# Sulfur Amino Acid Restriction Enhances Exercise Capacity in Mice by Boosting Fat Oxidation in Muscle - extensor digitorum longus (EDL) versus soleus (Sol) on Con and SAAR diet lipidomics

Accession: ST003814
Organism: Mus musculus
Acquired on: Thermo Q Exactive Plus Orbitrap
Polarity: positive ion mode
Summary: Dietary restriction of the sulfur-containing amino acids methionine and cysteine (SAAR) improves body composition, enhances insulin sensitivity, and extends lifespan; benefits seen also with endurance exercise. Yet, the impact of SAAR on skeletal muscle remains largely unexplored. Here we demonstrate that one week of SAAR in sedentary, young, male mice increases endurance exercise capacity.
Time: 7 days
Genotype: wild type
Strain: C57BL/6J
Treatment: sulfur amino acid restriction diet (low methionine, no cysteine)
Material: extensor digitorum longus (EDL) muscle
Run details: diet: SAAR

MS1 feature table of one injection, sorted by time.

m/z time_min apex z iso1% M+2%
767.240 10.54 7.1e4 2 61 -
285.221 10.54 6.6e4 - - -
707.168 10.54 6.3e4 - - -
355.069 10.54 6.0e4 - - -
485.431 10.54 5.1e4 - - -
518.332 10.54 4.8e4 - - -
690.406 10.54 3.0e4 - - -
519.139 10.57 1.6e5 1 32 -
596.223 10.57 7.4e4 - - -
650.270 10.57 6.7e4 - - -
810.802 10.57 5.4e4 - - -
299.258 10.57 4.1e4 - - -
377.325 10.57 3.6e4 - - -
290.159 10.57 3.6e4 - - -
464.300 10.57 3.2e4 - - -
796.786 10.59 1.4e5 1 51 -
334.310 10.59 1.4e5 - - -
436.399 10.59 1.2e5 - - -
399.325 10.59 6.8e4 - - -
808.785 10.59 5.8e4 - - -
419.372 10.59 5.3e4 - - -
571.429 10.59 4.4e4 - - -
306.276 10.59 4.4e4 - - -
766.531 10.59 4.0e4 - - -
673.587 10.59 3.8e4 - - -
560.394 10.59 3.6e4 - - -
708.028 10.59 3.2e4 - - -
430.324 10.59 3.0e4 - - -
425.290 10.62 8.6e4 - - -
751.071 10.62 5.0e4 - - -
402.284 10.62 4.9e4 - - -
405.225 10.62 4.8e4 - - -
419.225 10.62 3.8e4 - - -
297.130 10.62 3.3e4 - - -
702.399 10.62 3.3e4 - - -
599.941 10.62 2.9e4 - - -
445.119 10.64 2.7e5 1 24 -
522.204 10.64 2.6e5 1 28 22
774.515 10.64 1.0e5 1 65 -
363.252 10.64 5.9e4 - - -
902.791 10.64 5.4e4 - - -
804.718 10.64 5.3e4 - - -
659.481 10.64 4.1e4 - - -
681.496 10.64 3.8e4 - - -
446.274 10.64 3.6e4 - - -
459.184 10.64 3.5e4 - - -
787.702 10.66 2.3e5 - - -
825.719 10.66 9.3e4 1 58 -
719.621 10.66 4.8e4 - - -
691.979 10.66 4.7e4 - - -
725.520 10.66 4.2e4 - - -
692.016 10.66 4.2e4 - - -
813.710 10.66 3.9e4 - - -
263.164 10.66 3.2e4 - - -
846.764 10.69 1.9e5 1 67 -
614.143 10.69 9.7e4 1 59 -
400.378 10.69 7.3e4 - - -
473.281 10.69 6.8e4 - - -
400.320 10.69 4.6e4 - - -
711.639 10.69 4.3e4 - - -
703.506 10.69 4.0e4 - - -
288.240 10.69 4.0e4 - - -
404.264 10.71 5.5e4 - - -
373.310 10.71 3.8e4 - - -
602.354 10.71 3.8e4 - - -
542.426 10.71 3.5e4 - - -
335.313 10.71 3.0e4 - - -
701.032 10.74 5.5e4 - - -
297.242 10.76 4.4e4 - - -
376.232 10.76 3.3e4 - - -
710.025 10.78 4.8e4 - - -
736.542 10.78 4.4e4 - - -
273.167 10.78 3.4e4 - - -
518.347 10.78 2.7e4 - - -
375.346 10.81 6.9e4 - - -
339.325 10.81 5.1e4 - - -
536.165 10.81 4.6e4 - - -
392.373 10.81 4.5e4 - - -
430.258 10.81 4.2e4 - - -
354.336 10.81 3.6e4 - - -
425.214 10.81 3.5e4 - - -
381.297 10.83 3.5e5 1 25 -
341.305 10.83 3.5e5 1 21 -
359.315 10.83 3.1e5 1 17 -
790.559 10.83 2.2e5 1 52 -
293.283 10.83 9.3e4 - - -
390.248 10.83 3.8e4 - - -
558.327 10.83 3.7e4 - - -
680.480 10.83 3.5e4 - - -
844.731 10.83 3.5e4 - - -
660.488 10.83 3.3e4 - - -
441.270 10.83 3.2e4 - - -
472.327 10.83 3.0e4 - - -
460.290 10.85 5.3e4 - - -
573.418 10.85 5.0e4 - - -
474.313 10.88 1.5e5 - - -
547.403 10.88 7.5e4 - - -
591.429 10.88 6.5e4 - - -
561.418 10.88 5.9e4 - - -
520.348 10.88 4.4e4 - - -
